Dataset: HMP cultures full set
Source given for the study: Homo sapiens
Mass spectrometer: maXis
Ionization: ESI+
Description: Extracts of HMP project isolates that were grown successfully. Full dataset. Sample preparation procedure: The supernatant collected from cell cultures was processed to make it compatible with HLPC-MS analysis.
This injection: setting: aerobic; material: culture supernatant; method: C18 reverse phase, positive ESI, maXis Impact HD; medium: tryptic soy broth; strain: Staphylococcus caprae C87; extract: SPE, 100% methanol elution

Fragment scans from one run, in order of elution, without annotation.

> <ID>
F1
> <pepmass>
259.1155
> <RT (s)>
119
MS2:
78.034 (8)
84.085 (14)
86.099 (11)
102.055 (8)
107.047 (7)
110.069 (6)
114.090 (6)
116.070 (9)
125.069 (13)
142.085 (8)
143.071 (7)
148.081 (6)
154.065 (7)
154.085 (8)
169.106 (12)
170.989 (7)
192.149 (6)
194.127 (6)
227.126 (6)
237.970 (8)
247.142 (8)
259.116 (100)
$$$$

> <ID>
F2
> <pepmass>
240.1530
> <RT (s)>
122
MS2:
84.043 (9)
86.096 (100)
107.067 (5)
109.085 (4)
110.071 (76)
111.076 (4)
112.050 (4)
116.066 (5)
120.057 (7)
139.056 (5)
156.080 (5)
166.060 (18)
168.067 (4)
178.135 (17)
187.052 (5)
207.091 (6)
217.114 (5)
217.148 (8)
223.150 (17)
229.159 (9)
234.125 (16)
235.118 (9)
$$$$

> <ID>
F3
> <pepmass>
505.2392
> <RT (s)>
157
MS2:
84.034 (4)
86.085 (9)
101.058 (5)
115.073 (4)
133.044 (4)
136.059 (23)
169.112 (5)
197.105 (7)
198.100 (8)
213.060 (11)
226.091 (21)
229.127 (100)
230.085 (85)
230.130 (11)
231.088 (9)
249.130 (10)
277.121 (5)
325.146 (7)
339.160 (7)
438.216 (4)
468.187 (7)
$$$$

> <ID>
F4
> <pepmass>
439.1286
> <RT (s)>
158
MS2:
86.064 (61)
98.022 (3)
116.027 (31)
120.036 (4)
126.009 (5)
169.073 (3)
183.081 (61)
184.083 (7)
185.097 (7)
197.057 (5)
211.066 (100)
212.069 (11)
213.081 (26)
229.070 (44)
230.074 (4)
324.107 (51)
325.111 (7)
326.086 (42)
327.091 (8)
342.112 (10)
439.129 (70)
$$$$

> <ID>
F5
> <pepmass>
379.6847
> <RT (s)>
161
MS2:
84.039 (19)
86.090 (14)
102.048 (60)
118.078 (100)
120.073 (43)
143.108 (72)
169.085 (18)
169.120 (12)
171.104 (55)
199.094 (41)
217.120 (90)
218.123 (14)
227.090 (50)
229.105 (25)
229.134 (12)
244.112 (21)
245.113 (55)
246.113 (13)
268.146 (70)
326.148 (16)
344.161 (76)
345.162 (12)
$$$$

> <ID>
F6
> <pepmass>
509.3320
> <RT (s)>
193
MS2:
86.096 (11)
96.079 (7)
112.115 (4)
126.125 (4)
136.113 (8)
154.122 (100)
155.128 (5)
182.116 (43)
199.133 (3)
215.139 (87)
216.144 (11)
225.190 (6)
267.205 (57)
295.153 (4)
295.199 (95)
296.206 (25)
368.277 (4)
387.966 (4)
434.511 (4)
439.399 (3)
444.231 (4)
451.286 (4)
$$$$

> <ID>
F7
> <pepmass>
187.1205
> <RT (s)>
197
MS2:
106.051 (13)
109.108 (9)
110.073 (10)
120.075 (8)
124.029 (14)
128.948 (5)
134.960 (12)
140.996 (7)
141.075 (12)
146.063 (8)
152.065 (11)
163.113 (20)
166.081 (7)
173.085 (12)
175.042 (18)
187.123 (100)
$$$$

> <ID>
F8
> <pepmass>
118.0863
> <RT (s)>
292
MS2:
76.932 (16)
118.086 (100)
$$$$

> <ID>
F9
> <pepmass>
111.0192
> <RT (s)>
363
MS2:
78.981 (10)
80.000 (30)
87.008 (34)
88.006 (100)
89.000 (18)
90.996 (30)
97.009 (95)
97.999 (79)
100.005 (23)
106.017 (23)
107.015 (24)
$$$$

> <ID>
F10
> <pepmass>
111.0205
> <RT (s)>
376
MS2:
78.000 (6)
79.001 (29)
79.018 (9)
79.898 (5)
83.997 (21)
87.005 (6)
88.004 (100)
89.008 (24)
93.002 (13)
97.009 (94)
98.007 (22)
100.008 (11)
106.015 (19)
109.020 (10)
111.024 (12)
$$$$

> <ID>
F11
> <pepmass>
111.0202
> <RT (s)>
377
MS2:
76.998 (11)
78.000 (23)
78.982 (6)
78.998 (40)
79.997 (9)
83.996 (8)
87.003 (10)
88.004 (100)
89.001 (15)
92.990 (7)
96.006 (8)
97.009 (56)
98.004 (6)
99.948 (6)
106.013 (14)
109.017 (7)
$$$$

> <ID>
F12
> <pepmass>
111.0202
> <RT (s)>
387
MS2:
77.999 (8)
78.999 (67)
79.999 (13)
83.997 (21)
88.005 (82)
89.002 (26)
89.911 (6)
90.010 (11)
91.989 (29)
96.015 (12)
97.009 (100)
98.009 (13)
100.015 (16)
106.014 (28)
108.024 (12)
$$$$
